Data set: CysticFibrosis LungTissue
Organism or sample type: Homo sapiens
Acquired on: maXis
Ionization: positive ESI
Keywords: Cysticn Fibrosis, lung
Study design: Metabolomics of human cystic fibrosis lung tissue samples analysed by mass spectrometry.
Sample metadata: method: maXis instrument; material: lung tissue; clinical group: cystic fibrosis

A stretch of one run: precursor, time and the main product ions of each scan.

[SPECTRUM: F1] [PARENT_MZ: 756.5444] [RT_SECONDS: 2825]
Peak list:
• 754.5665  426
• 754.5164  346
• 726.4965  325
• 185.0744  325
• 184.0735  10000
• 170.0924  331
• 156.8190  304
• 135.1240  304
• 124.9999  309
END

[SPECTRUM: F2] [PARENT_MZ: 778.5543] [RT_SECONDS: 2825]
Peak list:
• 778.5562  756
• 776.5715  683
• 774.9815  386
• 599.4936  884
• 577.5133  498
• 504.3398  394
• 185.0672  394
• 184.0742  10000
• 147.0350  458
• 146.9800  1664
END

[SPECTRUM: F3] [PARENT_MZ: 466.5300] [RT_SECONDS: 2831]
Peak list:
• 466.5351  10000
• 464.3135  500
• 463.3784  784
• 463.3040  1774
• 420.9298  490
• 242.2810  729
END

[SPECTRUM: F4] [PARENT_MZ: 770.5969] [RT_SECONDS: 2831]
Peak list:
• 770.5969  1109
• 768.5666  1071
• 767.5519  501
• 760.6116  637
• 629.5632  646
• 334.2950  559
• 185.0776  1456
• 184.0733  10000
• 164.0098  530
• 119.0832  829
END

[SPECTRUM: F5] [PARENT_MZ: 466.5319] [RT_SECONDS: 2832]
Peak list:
• 466.5338  10000
• 464.3069  145
• 463.7935  170
• 463.4196  151
• 463.3034  258
• 438.6803  148
• 337.0817  156
• 242.2872  787
• 213.0345  181
• 206.0385  164
END

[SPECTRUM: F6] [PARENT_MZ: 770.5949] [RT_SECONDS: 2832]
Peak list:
• 770.5963  3040
• 768.5434  1425
• 767.5789  1316
• 631.5701  882
• 629.4683  801
• 622.7722  801
• 185.0818  1371
• 184.0742  10000
• 146.1061  773
• 95.0864  895
END

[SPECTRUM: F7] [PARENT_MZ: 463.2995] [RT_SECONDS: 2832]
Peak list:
• 463.2993  10000
• 461.7791  3086
• 387.3384  2478
• 242.2796  5088
END

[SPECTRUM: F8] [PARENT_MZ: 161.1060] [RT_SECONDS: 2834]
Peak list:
• 149.1218  7109
• 147.1002  1968
• 146.0846  5059
• 135.0978  1566
• 134.1005  10000
• 69.9924  2891
END

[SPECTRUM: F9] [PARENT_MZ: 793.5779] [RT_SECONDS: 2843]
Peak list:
• 793.5673  889
• 760.5974  1049
• 737.7342  852
• 733.5331  914
• 655.5630  778
• 467.5418  1185
• 466.5349  1519
• 185.0776  1247
• 184.0730  10000
• 146.9839  1383
END

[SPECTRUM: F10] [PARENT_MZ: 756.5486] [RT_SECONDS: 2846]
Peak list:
• 756.5535  949
• 754.5422  316
• 752.4918  412
• 224.0826  321
• 185.0770  321
• 184.0735  10000
END

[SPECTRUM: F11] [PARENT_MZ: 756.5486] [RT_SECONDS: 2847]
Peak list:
• 756.5468  834
• 754.5474  420
• 573.4933  328
• 390.3380  350
• 185.0818  323
• 184.0740  10000
• 155.8200  328
• 125.0026  382
• 120.9740  452
• 44.9995  387
END

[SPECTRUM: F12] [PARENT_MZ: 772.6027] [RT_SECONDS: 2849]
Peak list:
• 772.6074  1790
• 770.6041  2427
• 769.5607  660
• 630.5576  760
• 186.0811  693
• 185.0849  1085
• 184.0738  10000
• 165.0943  649
• 146.9779  794
• 143.1816  772
END

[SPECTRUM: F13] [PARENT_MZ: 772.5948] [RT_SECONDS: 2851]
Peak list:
• 772.5916  1798
• 770.5946  1487
• 760.5925  644
• 756.5638  666
• 714.2614  633
• 577.3652  655
• 185.0739  1376
• 184.0736  10000
• 146.9763  710
• 120.9708  844
END

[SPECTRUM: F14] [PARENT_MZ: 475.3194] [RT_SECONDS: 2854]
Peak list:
• 473.3117  10000
• 457.3835  4577
• 329.9838  8913
END

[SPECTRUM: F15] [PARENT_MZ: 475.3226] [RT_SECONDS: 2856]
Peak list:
• 475.3247  10000
• 473.3260  912
• 409.2673  589
• 153.0037  836
• 149.1354  541
END

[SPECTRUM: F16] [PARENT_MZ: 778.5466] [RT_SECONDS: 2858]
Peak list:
• 735.9437  648
• 723.4894  988
• 683.7032  637
• 662.8007  692
• 599.5022  1284
• 595.4580  856
• 578.5277  823
• 184.0746  10000
• 146.9818  1713
• 124.9971  955
END

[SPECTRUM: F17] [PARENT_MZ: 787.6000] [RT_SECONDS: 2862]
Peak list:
• 787.5973  1262
• 785.5757  1416
• 784.5744  1752
• 783.5560  1301
• 603.5423  696
• 267.2560  490
• 185.0728  1140
• 184.0739  10000
• 166.0656  612
• 146.9830  704
END

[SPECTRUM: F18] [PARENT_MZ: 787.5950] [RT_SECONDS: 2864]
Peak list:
• 787.5853  1385
• 785.5934  1334
• 785.4904  486
• 784.5847  1334
• 783.5845  1298
• 682.0145  479
• 602.5232  457
• 185.0765  710
• 184.0733  10000
• 146.9750  594
END

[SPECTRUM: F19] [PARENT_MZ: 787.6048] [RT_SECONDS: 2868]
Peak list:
• 787.6031  1183
• 785.5853  1575
• 784.5742  1675
• 783.5724  1304
• 604.5352  842
• 540.7912  612
• 186.0793  1003
• 185.0757  1344
• 184.0739  10000
• 146.9822  853
END

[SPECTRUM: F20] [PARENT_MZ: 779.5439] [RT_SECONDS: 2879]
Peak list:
• 775.6604  932
• 723.4846  833
• 646.2816  862
• 637.5286  833
• 599.5077  1483
• 578.5150  748
• 577.5121  1765
• 185.0761  777
• 184.0739  10000
• 146.9835  3164
END

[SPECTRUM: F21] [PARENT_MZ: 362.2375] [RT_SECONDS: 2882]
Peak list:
• 362.2400  10000
• 300.8875  886
• 242.0544  523
• 232.0568  886
• 230.0583  1087
• 226.9482  1006
• 214.0458  779
• 184.0700  658
• 158.9668  1383
END

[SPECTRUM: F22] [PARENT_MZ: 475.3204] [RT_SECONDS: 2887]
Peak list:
• 475.3242  10000
• 137.0042  590
• 135.0027  663
• 121.0200  700
END

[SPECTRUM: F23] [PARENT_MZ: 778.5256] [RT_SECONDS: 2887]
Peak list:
• 776.5508  795
• 723.4969  1130
• 596.4829  1130
• 593.4423  920
• 577.5140  767
• 185.0856  906
• 184.0743  10000
• 147.0065  865
• 146.9771  1589
• 125.1557  837
END

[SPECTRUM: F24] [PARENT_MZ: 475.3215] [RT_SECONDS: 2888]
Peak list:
• 475.3253  10000
• 391.3602  529
• 306.1637  486
• 201.1116  495
• 134.9996  319
END

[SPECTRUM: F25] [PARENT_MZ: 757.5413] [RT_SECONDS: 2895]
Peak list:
• 754.5615  481
• 613.5528  577
• 330.8979  421
• 303.1998  473
• 185.0786  799
• 184.0743  10000
• 146.9802  954
• 142.8347  421
• 124.9995  688
END

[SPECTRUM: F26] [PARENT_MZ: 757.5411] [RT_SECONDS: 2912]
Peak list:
• 755.5969  733
• 755.5489  363
• 577.5172  357
• 460.3360  370
• 239.2392  456
• 185.0712  450
• 184.0734  10000
• 148.9822  382
• 124.9995  382
• 110.8431  357
END

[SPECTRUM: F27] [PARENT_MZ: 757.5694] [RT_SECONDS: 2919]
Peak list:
• 613.5610  314
• 577.5366  355
• 494.5758  782
• 186.0776  532
• 185.0768  725
• 184.0742  10000
• 176.8985  540
• 125.0008  363
• 104.1021  379
END

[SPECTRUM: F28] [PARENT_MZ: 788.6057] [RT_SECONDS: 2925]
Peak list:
• 788.6019  2837
• 786.5980  2170
• 785.5948  1968
• 784.5637  909
• 731.5021  936
• 605.5500  950
• 603.5345  895
• 494.5705  1004
• 184.0731  10000
• 164.0095  855
END

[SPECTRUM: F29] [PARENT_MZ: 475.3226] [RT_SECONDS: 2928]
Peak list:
• 475.3253  10000
• 473.3421  856
• 457.3209  553
• 405.9431  568
• 353.9583  591
• 337.1641  311
• 226.1973  537
• 121.0132  522
END

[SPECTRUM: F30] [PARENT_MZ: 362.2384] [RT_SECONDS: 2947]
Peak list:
• 362.2404  10000
• 300.8873  531
• 230.0497  942
• 213.1620  712
• 158.9629  1063
END
